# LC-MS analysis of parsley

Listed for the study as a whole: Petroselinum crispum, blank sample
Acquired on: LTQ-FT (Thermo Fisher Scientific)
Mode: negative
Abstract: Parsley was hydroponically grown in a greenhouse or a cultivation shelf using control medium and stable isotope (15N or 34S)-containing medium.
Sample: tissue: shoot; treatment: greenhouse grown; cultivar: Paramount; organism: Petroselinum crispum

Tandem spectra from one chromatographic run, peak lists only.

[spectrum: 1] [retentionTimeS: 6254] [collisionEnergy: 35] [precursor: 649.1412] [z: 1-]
mz         abundance
=====================
586.4592   128
587.5627   525
589.5439   188
591.7759   170
603.7029   691
604.6649   177
605.3046   738
630.3270   351
631.4494   999
633.4511   154

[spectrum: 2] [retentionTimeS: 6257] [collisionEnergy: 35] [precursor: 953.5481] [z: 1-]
mz         abundance
=====================
699.6522   659
937.9112   999

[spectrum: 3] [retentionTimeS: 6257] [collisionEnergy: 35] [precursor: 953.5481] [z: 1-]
mz         abundance
=====================
699.5993   939
700.6858   181
937.8212   999
938.8522   336

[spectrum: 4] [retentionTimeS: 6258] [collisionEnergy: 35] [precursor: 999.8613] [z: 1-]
mz         abundance
=====================
473.2068   56
543.2572   73
667.3979   49
676.4976   66
749.8450   92
883.1680   77
954.0952   260
956.6162   90
981.3352   802
982.4333   999

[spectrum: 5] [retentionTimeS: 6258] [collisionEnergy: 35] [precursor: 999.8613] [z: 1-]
mz         abundance
=====================
501.5969   280
696.4126   102
729.1667   115
746.7659   159
830.5308   109
888.8898   219
912.7870   115
938.7356   91
982.3961   999
983.3689   740

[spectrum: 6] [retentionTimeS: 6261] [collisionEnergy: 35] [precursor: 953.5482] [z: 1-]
mz         abundance
=====================
699.6254   585
937.8215   999

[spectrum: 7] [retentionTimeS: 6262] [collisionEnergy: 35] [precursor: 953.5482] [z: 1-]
mz         abundance
=====================
699.6585   854
700.6182   116
937.8254   999
938.8641   232

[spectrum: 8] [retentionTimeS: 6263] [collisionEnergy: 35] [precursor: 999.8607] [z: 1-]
mz         abundance
=====================
445.8074   183
468.1819   231
515.3245   383
715.7632   181
772.9091   71
798.1348   77
967.9926   143
981.6318   951
982.6113   999
993.8958   196

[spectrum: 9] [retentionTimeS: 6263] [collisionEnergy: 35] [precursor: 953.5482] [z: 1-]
mz         abundance
=====================
699.7600   250
700.5756   584
701.7073   75
938.7928   999
939.9097   135

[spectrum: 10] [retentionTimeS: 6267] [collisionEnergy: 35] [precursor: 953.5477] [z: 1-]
mz         abundance
=====================
699.5816   885
700.7195   152
937.8049   999
938.8244   227

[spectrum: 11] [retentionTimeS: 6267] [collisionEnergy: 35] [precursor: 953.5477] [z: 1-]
mz         abundance
=====================
699.7213   309
700.6442   541
701.5630   60
938.8010   999
939.9431   101

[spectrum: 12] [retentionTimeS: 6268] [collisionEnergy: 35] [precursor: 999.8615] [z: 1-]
mz         abundance
=====================
638.7939   49
909.4645   59
955.6281   42
981.5537   999
982.5328   571
